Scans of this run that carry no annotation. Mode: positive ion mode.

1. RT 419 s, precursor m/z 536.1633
strong (>30%): 536.164 281.051 503.106
medium (5-30%): 519.137 415.036 326.966 299.061 341.017 147.066 221.084
weak (<5%): 149.045 265.019 223.063 207.032

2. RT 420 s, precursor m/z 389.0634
strong (>30%): 195.036
medium (5-30%): 116.968 371.054 389.065
weak (<5%): 134.978 152.990 329.009

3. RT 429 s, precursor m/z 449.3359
strong (>30%): 449.341 59.063
medium (5-30%): 431.018 195.036 255.002
weak (<5%): 388.966 116.969 372.969 359.200 346.932

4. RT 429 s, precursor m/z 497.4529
strong (>30%): 480.461 297.234 195.033 283.179 311.253 284.179 59.063
medium (5-30%): 480.484 85.104

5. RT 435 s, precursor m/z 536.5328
strong (>30%): 536.530 265.272
medium (5-30%): 264.268 266.275 281.052 518.516
weak (<5%): 283.282 284.284 253.273 506.520 503.103 415.037 282.277 252.267

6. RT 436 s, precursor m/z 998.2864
strong (>30%): 998.283 371.101 355.070
medium (5-30%): 429.088 445.120 963.249 503.107 341.018 281.051
weak (<5%): 519.137 266.999 297.082 223.063 415.036

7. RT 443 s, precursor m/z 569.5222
strong (>30%): 569.525 59.063
medium (5-30%): 448.994
weak (<5%): 509.016 534.475 375.232 357.232 195.041 272.966 257.078 253.095 551.550 489.326 456.316

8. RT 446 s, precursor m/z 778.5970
strong (>30%): 778.604 579.534 720.550
weak (<5%): 184.074 357.073 743.627 372.098 373.097 762.589 430.083 374.091 343.014 356.064 355.069

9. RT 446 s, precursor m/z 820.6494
strong (>30%): 762.597
medium (5-30%): 820.649 184.074

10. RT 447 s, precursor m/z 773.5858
strong (>30%): 762.598
medium (5-30%): 773.587 184.073 725.512 601.520
weak (<5%): 579.532 492.336 763.590 146.981

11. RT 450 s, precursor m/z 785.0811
strong (>30%): 725.503 601.516 785.083 579.533
medium (5-30%): 726.508 146.981 602.516
weak (<5%): 580.537 455.253 782.059

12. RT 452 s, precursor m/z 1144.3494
strong (>30%): 784.579 762.598 1144.349
medium (5-30%): 763.596 785.582 725.508 1109.283 601.512
weak (<5%): 184.072 821.024 742.528 764.593 959.134 726.500

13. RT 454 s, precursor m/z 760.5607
strong (>30%): 760.554
medium (5-30%): 579.532 195.036
weak (<5%): 492.342 184.072 739.027 715.463 671.319 355.068 566.096 671.290 372.056 758.465 758.519

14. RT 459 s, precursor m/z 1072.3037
strong (>30%): 1072.303 371.102 355.070
medium (5-30%): 445.120 1037.267 429.089 503.107 281.051 341.018
weak (<5%): 519.137 577.126 297.083 266.999 415.036

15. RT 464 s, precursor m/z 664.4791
strong (>30%): 608.390 552.329 496.268
medium (5-30%): 495.265 551.327 440.204 439.202 607.390
weak (<5%): 383.143 647.541 384.143 328.081 494.683

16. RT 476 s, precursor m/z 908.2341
strong (>30%): 908.235
medium (5-30%): 371.101 355.070 445.121 429.088
weak (<5%): 341.017 281.050 297.083 519.133 223.064 503.108 267.000 299.061 521.117

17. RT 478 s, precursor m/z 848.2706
strong (>30%): 848.269 371.103
medium (5-30%): 355.069 445.119 429.085 341.018 281.048
weak (<5%): 519.141 297.078 503.094 786.525 267.001 741.340 223.067

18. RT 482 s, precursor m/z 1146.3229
strong (>30%): 1146.321 371.101 1111.288 445.120 429.089 355.070
medium (5-30%): 503.107 281.052 341.018 519.138
weak (<5%): 577.125 1095.256 297.083 221.085

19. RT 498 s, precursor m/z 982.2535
strong (>30%): 982.256
medium (5-30%): 371.102 355.070 445.119 429.087
weak (<5%): 341.017 281.051 519.135 503.106 297.084 266.998 299.061 223.064 359.032

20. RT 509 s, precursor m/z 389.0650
strong (>30%): 195.036
medium (5-30%): 116.968 371.054 389.066
weak (<5%): 134.979 152.990 329.006

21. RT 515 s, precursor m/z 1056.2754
strong (>30%): 1056.274
medium (5-30%): 371.101 355.069 445.119 429.088
weak (<5%): 341.018 281.051 519.137 503.106 297.083 266.999 299.061 359.028 415.036

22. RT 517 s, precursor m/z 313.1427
strong (>30%): 149.023 91.055 205.083
medium (5-30%): 313.142 240.121 272.242
weak (<5%): 65.043 197.120 296.203 239.068 221.123 59.065 278.210 271.942

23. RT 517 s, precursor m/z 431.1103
strong (>30%): 237.083 195.036
medium (5-30%): 116.968 431.111 134.979
weak (<5%): 152.988 413.099

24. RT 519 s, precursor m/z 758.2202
strong (>30%): 758.220
medium (5-30%): 281.051 503.106 429.088 341.017 415.036 355.068
weak (<5%): 221.084 299.062 147.066 326.965 359.028 207.031 295.103

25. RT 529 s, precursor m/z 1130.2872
strong (>30%): 1130.293
medium (5-30%): 371.101 445.120 355.069 429.089
weak (<5%): 519.136 341.019 281.051 503.108 297.084 266.999 415.034 299.063 359.030

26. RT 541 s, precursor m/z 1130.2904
strong (>30%): 1130.294
medium (5-30%): 371.102 445.120 355.070 429.089
weak (<5%): 341.018 519.137 281.051 503.107 297.082 1126.661 266.999 299.062 223.063

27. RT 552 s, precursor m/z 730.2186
strong (>30%): 730.216 355.070 371.102 281.050 429.090 223.066 445.123
medium (5-30%): 341.019 297.084 267.001 207.033 503.113 299.068 713.477

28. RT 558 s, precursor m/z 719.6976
strong (>30%): 719.699
medium (5-30%): 59.063 684.633 641.637 281.287 640.603 640.644 60.068
weak (<5%): 642.636 593.360 59.073 641.674 111.121 62.062

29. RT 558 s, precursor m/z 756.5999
strong (>30%): 756.608 696.586
medium (5-30%): 337.240 355.251
weak (<5%): 397.292 714.588 636.533 416.308 100.111 483.374 415.303

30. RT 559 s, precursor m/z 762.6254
strong (>30%): 680.620
medium (5-30%): 184.073 702.608
weak (<5%): 343.258 760.160 422.330

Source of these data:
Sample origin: Homo sapiens
This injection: method: positive mode; material: lipid standards; run type: standard
Title: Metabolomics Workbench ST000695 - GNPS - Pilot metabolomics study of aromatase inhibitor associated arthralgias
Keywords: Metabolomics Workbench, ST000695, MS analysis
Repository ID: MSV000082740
